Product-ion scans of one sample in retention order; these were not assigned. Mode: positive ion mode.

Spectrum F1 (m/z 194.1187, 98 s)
[130.939]=80
[132.066]=80
[134.988]=90
[135.041]=154
[138.066]=96
[148.112]=83
[159.026]=90
[164.986]=90
[179.053]=92
[194.118]=999

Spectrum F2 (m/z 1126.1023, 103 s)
[91.055]=75
[146.060]=194
[188.072]=799
[189.075]=92
[205.100]=999
[206.102]=262
[789.985]=102
[922.019]=350
[924.004]=86
[943.996]=108

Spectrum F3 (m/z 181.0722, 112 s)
[95.051]=66
[97.970]=78
[105.033]=390
[113.964]=69
[124.049]=104
[138.064]=56
[141.960]=168
[142.063]=56
[159.970]=157
[181.074]=999

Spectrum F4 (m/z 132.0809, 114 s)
[75.027]=69
[86.097]=252
[90.903]=183
[105.067]=104
[113.949]=130
[117.056]=188
[120.048]=92
[132.079]=999

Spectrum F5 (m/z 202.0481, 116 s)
[118.064]=520
[130.063]=112
[142.066]=127
[143.073]=112
[144.081]=225
[146.060]=884
[159.090]=281
[170.063]=152
[188.071]=999
[202.051]=98

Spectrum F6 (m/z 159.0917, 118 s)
[97.965]=70
[111.965]=54
[113.964]=93
[115.051]=152
[123.155]=60
[131.977]=64
[132.083]=384
[135.943]=59
[142.072]=72
[159.094]=999

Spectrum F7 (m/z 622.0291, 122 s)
[188.072]=81
[205.100]=86
[245.938]=34
[274.930]=35
[287.953]=32
[289.942]=60
[455.980]=42
[457.986]=32
[540.008]=114
[622.028]=999

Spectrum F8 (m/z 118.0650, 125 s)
[117.058]=123
[118.066]=999
[118.086]=785
[118.120]=17

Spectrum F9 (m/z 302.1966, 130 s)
[102.092]=598
[103.093]=115
[113.058]=111
[130.027]=127
[187.849]=150
[199.058]=127
[233.034]=347
[264.963]=130
[285.270]=137
[302.200]=999

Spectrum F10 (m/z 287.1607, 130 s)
[105.043]=215
[112.086]=528
[116.997]=292
[120.081]=999
[162.113]=191
[195.108]=524
[221.087]=203
[228.009]=248
[244.069]=187
[254.159]=820

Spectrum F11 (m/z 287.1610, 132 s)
[106.098]=84
[113.059]=84
[113.960]=95
[120.082]=999
[162.108]=103
[166.085]=438
[167.111]=101
[254.158]=202
[255.165]=116
[264.160]=166

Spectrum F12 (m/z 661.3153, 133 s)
[147.078]=407
[201.054]=197
[272.098]=206
[317.141]=298
[327.130]=277
[374.221]=193
[384.147]=222
[470.225]=323
[519.001]=277
[661.323]=999

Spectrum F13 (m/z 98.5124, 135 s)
[79.018]=68
[79.939]=46
[85.986]=149
[87.005]=999
[94.026]=142
[96.009]=722

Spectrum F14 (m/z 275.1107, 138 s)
[129.103]=75
[165.037]=93
[171.976]=82
[176.045]=150
[189.019]=95
[192.068]=88
[232.979]=82
[254.049]=77
[273.216]=86
[275.113]=999

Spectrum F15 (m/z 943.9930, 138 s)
[173.076]=209
[309.080]=338
[363.135]=213
[410.829]=218
[415.919]=231
[458.283]=218
[677.228]=209
[714.092]=226
[765.372]=253
[943.986]=999

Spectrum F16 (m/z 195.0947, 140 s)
[84.961]=457
[123.047]=357
[135.041]=999
[136.930]=585
[138.070]=685
[156.031]=385
[176.075]=471
[177.127]=357

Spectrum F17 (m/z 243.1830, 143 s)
[81.068]=169
[85.029]=206
[102.092]=619
[105.033]=200
[123.119]=318
[124.119]=149
[141.958]=136
[159.964]=116
[193.142]=386
[243.184]=999

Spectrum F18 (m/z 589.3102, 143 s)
[129.101]=71
[163.007]=103
[195.114]=67
[209.133]=72
[223.106]=168
[232.990]=130
[274.073]=67
[572.277]=105
[586.818]=88
[589.314]=999

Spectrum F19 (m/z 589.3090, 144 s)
[166.082]=157
[167.119]=152
[174.023]=118
[232.986]=265
[406.489]=142
[424.231]=118
[433.219]=189
[522.989]=150
[553.454]=150
[589.313]=999

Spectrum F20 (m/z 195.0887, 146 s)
[98.058]=36
[100.077]=48
[110.069]=59
[135.041]=123
[138.065]=266
[150.008]=51
[153.036]=39
[169.133]=100
[189.042]=38
[195.088]=999

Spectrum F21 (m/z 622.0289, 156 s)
[227.925]=42
[245.936]=42
[267.941]=45
[289.945]=45
[351.960]=31
[475.991]=37
[477.991]=46
[540.004]=100
[558.028]=29
[622.030]=999

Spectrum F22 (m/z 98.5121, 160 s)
[78.000]=490
[87.004]=999
[96.009]=800
[96.032]=223

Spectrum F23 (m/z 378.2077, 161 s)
[86.097]=114
[110.070]=146
[159.090]=286
[169.133]=140
[197.128]=233
[227.103]=233
[319.131]=111
[328.673]=999
[329.179]=230
[333.190]=216

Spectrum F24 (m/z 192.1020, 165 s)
[84.958]=93
[135.047]=182
[154.969]=88
[163.033]=107
[168.054]=100
[168.943]=105
[174.093]=105
[180.063]=91
[190.016]=82
[192.100]=999

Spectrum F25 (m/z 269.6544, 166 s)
[91.056]=164
[115.958]=198
[120.081]=999
[123.043]=169
[145.098]=274
[147.068]=181
[154.977]=173
[169.945]=181
[211.095]=160
[244.145]=198

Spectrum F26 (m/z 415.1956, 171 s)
[86.097]=163
[110.070]=999
[130.049]=171
[132.101]=438
[140.144]=116
[219.131]=177
[252.108]=171
[285.686]=141
[353.184]=131
[411.394]=122

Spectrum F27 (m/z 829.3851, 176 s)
[169.076]=299
[198.045]=235
[296.157]=430
[297.157]=279
[306.135]=211
[556.353]=263
[566.217]=223
[692.336]=219
[811.422]=307
[829.388]=999

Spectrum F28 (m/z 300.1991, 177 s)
[84.081]=124
[102.092]=225
[123.117]=247
[143.095]=56
[193.140]=999
[202.105]=139
[206.146]=73
[216.126]=191
[228.123]=57
[300.199]=928

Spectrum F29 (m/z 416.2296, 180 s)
[86.095]=324
[89.060]=406
[110.069]=435
[122.069]=248
[167.092]=401
[202.108]=299
[279.084]=265
[328.681]=252
[358.925]=248
[416.228]=999

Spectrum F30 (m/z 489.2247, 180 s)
[86.097]=269
[120.083]=286
[123.045]=325
[136.076]=335
[145.059]=272
[205.097]=269
[212.116]=272
[257.140]=859
[285.134]=653
[489.227]=999

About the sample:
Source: Homo sapiens
Mass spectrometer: maXis 4G
Study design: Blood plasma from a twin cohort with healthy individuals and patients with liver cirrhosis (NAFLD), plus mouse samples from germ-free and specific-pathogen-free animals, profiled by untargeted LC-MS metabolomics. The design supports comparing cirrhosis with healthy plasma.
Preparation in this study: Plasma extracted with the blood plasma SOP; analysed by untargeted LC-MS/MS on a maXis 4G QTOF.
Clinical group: healthy
Material: blood plasma
Dataset: Nobel twin study blood plasma
Keywords: blood, serum, twins, NAFLD, Cirrhosis
Accession: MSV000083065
